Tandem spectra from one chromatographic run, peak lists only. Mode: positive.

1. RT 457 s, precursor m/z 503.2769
#1 mz=159.044 int=3
#2 mz=189.055 int=11
#3 mz=203.073 int=5
#4 mz=236.144 int=7
#5 mz=238.157 int=5
#6 mz=259.167 int=16
#7 mz=264.104 int=6
#8 mz=264.139 int=8
#9 mz=265.085 int=52
#10 mz=266.084 int=5
#11 mz=266.151 int=6
#12 mz=345.149 int=6
#13 mz=377.101 int=7
#14 mz=445.236 int=7
#15 mz=485.197 int=7
#16 mz=485.262 int=3
#17 mz=501.264 int=27
#18 mz=503.278 int=100

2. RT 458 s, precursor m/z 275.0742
#1 mz=83.885 int=8
#2 mz=97.012 int=12
#3 mz=99.026 int=30
#4 mz=103.052 int=12
#5 mz=119.090 int=10
#6 mz=127.868 int=8
#7 mz=131.049 int=19
#8 mz=163.054 int=9
#9 mz=177.051 int=13
#10 mz=182.073 int=15
#11 mz=189.054 int=20
#12 mz=199.040 int=23
#13 mz=224.082 int=9
#14 mz=233.074 int=10
#15 mz=241.090 int=25
#16 mz=256.139 int=19
#17 mz=266.069 int=19
#18 mz=275.075 int=100

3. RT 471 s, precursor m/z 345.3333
#1 mz=81.053 int=83
#2 mz=81.091 int=10
#3 mz=105.099 int=3
#4 mz=107.114 int=8
#5 mz=121.133 int=3
#6 mz=125.091 int=84
#7 mz=126.095 int=8
#8 mz=133.137 int=3
#9 mz=135.153 int=4
#10 mz=143.106 int=8
#11 mz=147.156 int=7
#12 mz=163.192 int=10
#13 mz=183.149 int=4
#14 mz=203.234 int=6
#15 mz=243.238 int=100
#16 mz=244.241 int=13
#17 mz=261.253 int=10
#18 mz=345.334 int=39

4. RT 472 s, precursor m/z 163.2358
#1 mz=79.096 int=9
#2 mz=81.113 int=49
#3 mz=82.117 int=2
#4 mz=91.103 int=2
#5 mz=93.119 int=8
#6 mz=107.143 int=100
#7 mz=108.147 int=6

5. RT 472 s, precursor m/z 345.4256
#1 mz=81.074 int=69
#2 mz=81.113 int=4
#3 mz=107.143 int=7
#4 mz=119.150 int=3
#5 mz=125.125 int=78
#6 mz=126.129 int=5
#7 mz=143.146 int=5
#8 mz=183.198 int=6
#9 mz=243.303 int=100
#10 mz=244.308 int=10
#11 mz=261.324 int=7
#12 mz=345.426 int=38

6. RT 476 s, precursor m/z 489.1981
#1 mz=175.055 int=12
#2 mz=187.057 int=9
#3 mz=188.059 int=2
#4 mz=189.071 int=2
#5 mz=203.088 int=100
#6 mz=204.092 int=14
#7 mz=227.089 int=2
#8 mz=230.080 int=2
#9 mz=245.103 int=99
#10 mz=246.106 int=16
#11 mz=361.308 int=5
#12 mz=486.311 int=10
#13 mz=487.314 int=4

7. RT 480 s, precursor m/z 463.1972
#1 mz=81.055 int=5
#2 mz=83.070 int=3
#3 mz=95.067 int=4
#4 mz=98.965 int=2
#5 mz=123.094 int=3
#6 mz=126.992 int=5
#7 mz=154.982 int=2
#8 mz=183.009 int=12
#9 mz=201.016 int=5
#10 mz=263.191 int=2
#11 mz=337.212 int=100
#12 mz=338.214 int=17
#13 mz=339.217 int=3

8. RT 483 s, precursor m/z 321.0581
#1 mz=252.008 int=3
#2 mz=253.015 int=12
#3 mz=254.017 int=1
#4 mz=283.988 int=1
#5 mz=321.059 int=100

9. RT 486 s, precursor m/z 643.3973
#1 mz=81.031 int=13
#2 mz=125.057 int=22
#3 mz=159.036 int=3
#4 mz=163.147 int=6
#5 mz=183.102 int=4
#6 mz=203.181 int=2
#7 mz=243.174 int=34
#8 mz=244.174 int=6
#9 mz=252.080 int=3
#10 mz=253.085 int=3
#11 mz=321.147 int=89
#12 mz=322.149 int=18
#13 mz=327.158 int=5
#14 mz=343.226 int=8
#15 mz=345.240 int=100
#16 mz=346.242 int=25
#17 mz=349.141 int=65
#18 mz=350.146 int=7

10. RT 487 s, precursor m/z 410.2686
#1 mz=86.025 int=17
#2 mz=107.049 int=28
#3 mz=107.084 int=10
#4 mz=121.028 int=55
#5 mz=121.100 int=11
#6 mz=141.022 int=12
#7 mz=161.131 int=90
#8 mz=162.137 int=14
#9 mz=164.070 int=66
#10 mz=180.066 int=100
#11 mz=181.076 int=11
#12 mz=229.083 int=10
#13 mz=248.131 int=38
#14 mz=324.159 int=11
#15 mz=387.110 int=16
#16 mz=388.210 int=29
#17 mz=405.124 int=24
#18 mz=410.266 int=80

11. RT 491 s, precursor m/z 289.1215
#1 mz=143.060 int=7
#2 mz=204.080 int=4
#3 mz=219.091 int=15
#4 mz=220.096 int=6
#5 mz=229.089 int=16
#6 mz=232.095 int=18
#7 mz=246.109 int=4
#8 mz=247.087 int=25
#9 mz=248.095 int=100
#10 mz=249.097 int=15
#11 mz=251.070 int=7
#12 mz=260.095 int=4
#13 mz=266.069 int=9
#14 mz=267.082 int=6
#15 mz=269.069 int=4
#16 mz=273.062 int=13
#17 mz=274.070 int=5
#18 mz=289.121 int=54

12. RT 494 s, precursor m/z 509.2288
#1 mz=107.084 int=3
#2 mz=170.980 int=3
#3 mz=181.089 int=4
#4 mz=196.112 int=7
#5 mz=248.141 int=3
#6 mz=265.084 int=89
#7 mz=266.089 int=12
#8 mz=266.153 int=15
#9 mz=267.157 int=3
#10 mz=281.077 int=8
#11 mz=288.092 int=3
#12 mz=364.138 int=3
#13 mz=455.347 int=3
#14 mz=467.203 int=3
#15 mz=503.196 int=3
#16 mz=507.178 int=100
#17 mz=507.252 int=6
#18 mz=509.230 int=82

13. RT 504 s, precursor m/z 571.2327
#1 mz=125.057 int=8
#2 mz=203.032 int=7
#3 mz=231.067 int=58
#4 mz=243.065 int=7
#5 mz=243.171 int=16
#6 mz=245.077 int=9
#7 mz=271.098 int=7
#8 mz=273.076 int=36
#9 mz=287.129 int=77
#10 mz=288.134 int=12
#11 mz=310.107 int=7
#12 mz=329.138 int=69
#13 mz=330.147 int=9
#14 mz=338.104 int=12
#15 mz=345.241 int=100
#16 mz=346.243 int=17
#17 mz=347.256 int=9
#18 mz=351.125 int=10

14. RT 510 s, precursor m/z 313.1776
#1 mz=97.100 int=10
#2 mz=131.048 int=10
#3 mz=133.065 int=8
#4 mz=145.072 int=9
#5 mz=172.054 int=8
#6 mz=182.093 int=8
#7 mz=189.055 int=12
#8 mz=203.029 int=10
#9 mz=203.067 int=8
#10 mz=213.089 int=10
#11 mz=215.035 int=21
#12 mz=229.093 int=11
#13 mz=257.083 int=35
#14 mz=259.093 int=11
#15 mz=269.076 int=10
#16 mz=271.151 int=10
#17 mz=311.133 int=26
#18 mz=313.176 int=100

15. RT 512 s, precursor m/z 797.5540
#1 mz=81.031 int=6
#2 mz=125.057 int=8
#3 mz=133.101 int=3
#4 mz=145.100 int=2
#5 mz=161.133 int=5
#6 mz=201.164 int=4
#7 mz=241.156 int=9
#8 mz=242.160 int=2
#9 mz=285.183 int=18
#10 mz=286.187 int=3
#11 mz=343.225 int=28
#12 mz=344.229 int=5
#13 mz=375.252 int=29
#14 mz=376.254 int=6
#15 mz=445.293 int=100
#16 mz=446.297 int=27
#17 mz=447.301 int=4

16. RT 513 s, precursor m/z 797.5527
#1 mz=81.031 int=6
#2 mz=119.085 int=4
#3 mz=125.057 int=9
#4 mz=133.100 int=4
#5 mz=145.100 int=4
#6 mz=159.117 int=2
#7 mz=161.132 int=8
#8 mz=201.164 int=5
#9 mz=241.156 int=14
#10 mz=285.183 int=19
#11 mz=286.190 int=2
#12 mz=343.225 int=27
#13 mz=344.227 int=7
#14 mz=375.250 int=29
#15 mz=376.257 int=6
#16 mz=445.293 int=100
#17 mz=446.296 int=28
#18 mz=447.298 int=4

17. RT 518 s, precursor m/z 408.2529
#1 mz=86.022 int=6
#2 mz=91.054 int=1
#3 mz=107.049 int=1
#4 mz=121.028 int=10
#5 mz=147.067 int=5
#6 mz=152.070 int=8
#7 mz=164.070 int=3
#8 mz=173.096 int=6
#9 mz=180.064 int=8
#10 mz=181.069 int=1
#11 mz=187.076 int=17
#12 mz=188.076 int=1
#13 mz=218.117 int=1
#14 mz=230.119 int=6
#15 mz=246.113 int=53
#16 mz=247.115 int=6
#17 mz=408.253 int=100

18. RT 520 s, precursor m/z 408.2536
#1 mz=86.022 int=9
#2 mz=121.028 int=100
#3 mz=122.033 int=6
#4 mz=147.071 int=5
#5 mz=152.069 int=7
#6 mz=161.134 int=5
#7 mz=162.056 int=4
#8 mz=164.071 int=11
#9 mz=180.066 int=53
#10 mz=187.074 int=15
#11 mz=199.076 int=3
#12 mz=230.121 int=6
#13 mz=246.113 int=44
#14 mz=247.116 int=8
#15 mz=248.132 int=6
#16 mz=342.206 int=8
#17 mz=343.202 int=4
#18 mz=408.254 int=89

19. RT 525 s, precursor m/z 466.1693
#1 mz=119.059 int=9
#2 mz=159.082 int=9
#3 mz=182.999 int=8
#4 mz=201.046 int=8
#5 mz=209.068 int=8
#6 mz=224.093 int=16
#7 mz=234.074 int=20
#8 mz=235.081 int=25
#9 mz=248.087 int=11
#10 mz=250.102 int=100
#11 mz=251.105 int=25
#12 mz=260.084 int=16
#13 mz=316.132 int=10
#14 mz=339.213 int=44
#15 mz=340.216 int=13
#16 mz=344.087 int=8
#17 mz=379.128 int=6
#18 mz=466.168 int=51

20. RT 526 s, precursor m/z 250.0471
#1 mz=168.006 int=4
#2 mz=180.002 int=6
#3 mz=181.007 int=9
#4 mz=191.997 int=4
#5 mz=194.008 int=10
#6 mz=195.017 int=5
#7 mz=203.989 int=11
#8 mz=204.996 int=9
#9 mz=206.005 int=8
#10 mz=218.000 int=9
#11 mz=219.005 int=6
#12 mz=220.014 int=58
#13 mz=221.017 int=9
#14 mz=234.023 int=80
#15 mz=235.030 int=59
#16 mz=236.032 int=10
#17 mz=236.989 int=6
#18 mz=250.047 int=100

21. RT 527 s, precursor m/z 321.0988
#1 mz=105.022 int=17
#2 mz=106.026 int=2
#3 mz=109.052 int=5
#4 mz=119.031 int=12
#5 mz=130.020 int=5
#6 mz=131.029 int=2
#7 mz=143.022 int=3
#8 mz=145.036 int=100
#9 mz=146.040 int=8
#10 mz=159.046 int=9
#11 mz=160.047 int=3
#12 mz=161.060 int=24
#13 mz=162.064 int=6
#14 mz=201.075 int=24
#15 mz=202.077 int=6
#16 mz=219.073 int=4
#17 mz=293.948 int=2
#18 mz=321.098 int=8

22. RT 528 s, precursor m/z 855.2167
#1 mz=381.123 int=2
#2 mz=403.099 int=100
#3 mz=404.102 int=23
#4 mz=405.104 int=4
#5 mz=475.104 int=57
#6 mz=476.108 int=15
#7 mz=477.106 int=4
#8 mz=595.263 int=6

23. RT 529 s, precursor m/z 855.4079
#1 mz=185.133 int=3
#2 mz=187.146 int=2
#3 mz=253.142 int=3
#4 mz=281.083 int=2
#5 mz=403.189 int=100
#6 mz=404.192 int=25
#7 mz=405.195 int=4
#8 mz=415.189 int=3
#9 mz=458.165 int=2
#10 mz=475.210 int=61
#11 mz=476.213 int=11
#12 mz=477.212 int=2
#13 mz=530.228 int=2
#14 mz=531.254 int=6
#15 mz=595.395 int=24
#16 mz=596.403 int=10
#17 mz=662.789 int=3
#18 mz=753.389 int=2

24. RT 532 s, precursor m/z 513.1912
#1 mz=175.038 int=2
#2 mz=199.038 int=2
#3 mz=225.053 int=2
#4 mz=226.062 int=3
#5 mz=227.070 int=12
#6 mz=228.070 int=2
#7 mz=245.080 int=6
#8 mz=246.081 int=2
#9 mz=251.069 int=2
#10 mz=259.042 int=13
#11 mz=260.043 int=3
#12 mz=285.115 int=2
#13 mz=349.039 int=1
#14 mz=411.120 int=18
#15 mz=412.126 int=5
#16 mz=510.275 int=3
#17 mz=511.251 int=2
#18 mz=513.192 int=100

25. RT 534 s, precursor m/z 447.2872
#1 mz=130.067 int=12
#2 mz=145.028 int=15
#3 mz=155.012 int=14
#4 mz=161.135 int=12
#5 mz=163.148 int=17
#6 mz=177.054 int=55
#7 mz=178.061 int=10
#8 mz=183.044 int=100
#9 mz=189.051 int=21
#10 mz=203.110 int=17
#11 mz=203.181 int=12
#12 mz=229.088 int=12
#13 mz=235.087 int=15
#14 mz=379.244 int=12
#15 mz=403.175 int=11
#16 mz=430.318 int=14
#17 mz=445.242 int=27
#18 mz=445.287 int=14

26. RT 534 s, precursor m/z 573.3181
#1 mz=81.031 int=28
#2 mz=121.029 int=16
#3 mz=121.102 int=14
#4 mz=125.058 int=21
#5 mz=163.150 int=17
#6 mz=183.100 int=11
#7 mz=229.093 int=12
#8 mz=243.175 int=65
#9 mz=251.067 int=14
#10 mz=313.146 int=11
#11 mz=343.224 int=14
#12 mz=345.242 int=100
#13 mz=346.243 int=27
#14 mz=349.145 int=17
#15 mz=354.129 int=24
#16 mz=397.353 int=12
#17 mz=570.244 int=29
#18 mz=571.247 int=13

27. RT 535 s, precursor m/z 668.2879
#1 mz=125.057 int=11
#2 mz=229.086 int=7
#3 mz=243.099 int=6
#4 mz=243.171 int=15
#5 mz=245.081 int=5
#6 mz=257.079 int=15
#7 mz=271.097 int=5
#8 mz=273.065 int=8
#9 mz=287.126 int=8
#10 mz=288.088 int=11
#11 mz=313.145 int=43
#12 mz=314.151 int=6
#13 mz=325.062 int=7
#14 mz=340.082 int=18
#15 mz=345.241 int=51
#16 mz=346.248 int=13
#17 mz=584.193 int=5
#18 mz=668.288 int=100

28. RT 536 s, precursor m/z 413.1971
#1 mz=199.074 int=4
#2 mz=203.032 int=10
#3 mz=215.038 int=4
#4 mz=227.069 int=15
#5 mz=231.027 int=6
#6 mz=245.081 int=5
#7 mz=246.087 int=3
#8 mz=255.065 int=100
#9 mz=256.068 int=15
#10 mz=272.060 int=3
#11 mz=273.076 int=32
#12 mz=311.131 int=49
#13 mz=312.134 int=11
#14 mz=329.141 int=68
#15 mz=330.144 int=10
#16 mz=345.247 int=3
#17 mz=411.269 int=6
#18 mz=413.193 int=7

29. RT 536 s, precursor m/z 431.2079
#1 mz=201.089 int=9
#2 mz=204.034 int=6
#3 mz=215.034 int=11
#4 mz=219.030 int=8
#5 mz=227.069 int=8
#6 mz=229.083 int=7
#7 mz=245.078 int=7
#8 mz=255.067 int=91
#9 mz=256.069 int=12
#10 mz=257.071 int=6
#11 mz=273.076 int=40
#12 mz=274.080 int=8
#13 mz=311.131 int=77
#14 mz=312.134 int=8
#15 mz=329.142 int=100
#16 mz=330.139 int=9
#17 mz=413.199 int=20
#18 mz=431.212 int=22

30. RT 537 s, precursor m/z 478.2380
#1 mz=175.039 int=5
#2 mz=213.055 int=7
#3 mz=218.098 int=4
#4 mz=220.111 int=16
#5 mz=221.117 int=4
#6 mz=234.127 int=18
#7 mz=235.135 int=17
#8 mz=248.140 int=5
#9 mz=250.160 int=100
#10 mz=251.068 int=25
#11 mz=251.162 int=20
#12 mz=260.145 int=6
#13 mz=269.079 int=8
#14 mz=316.206 int=11
#15 mz=317.208 int=7
#16 mz=406.144 int=4
#17 mz=422.175 int=9
#18 mz=478.239 int=59

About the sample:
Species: Citrus sinensis
Acquired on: maXis 4G
Preparation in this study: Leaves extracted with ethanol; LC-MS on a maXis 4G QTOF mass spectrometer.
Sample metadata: method: maXis 4G LC-MS; material: leaf; extract: ethanol
Title: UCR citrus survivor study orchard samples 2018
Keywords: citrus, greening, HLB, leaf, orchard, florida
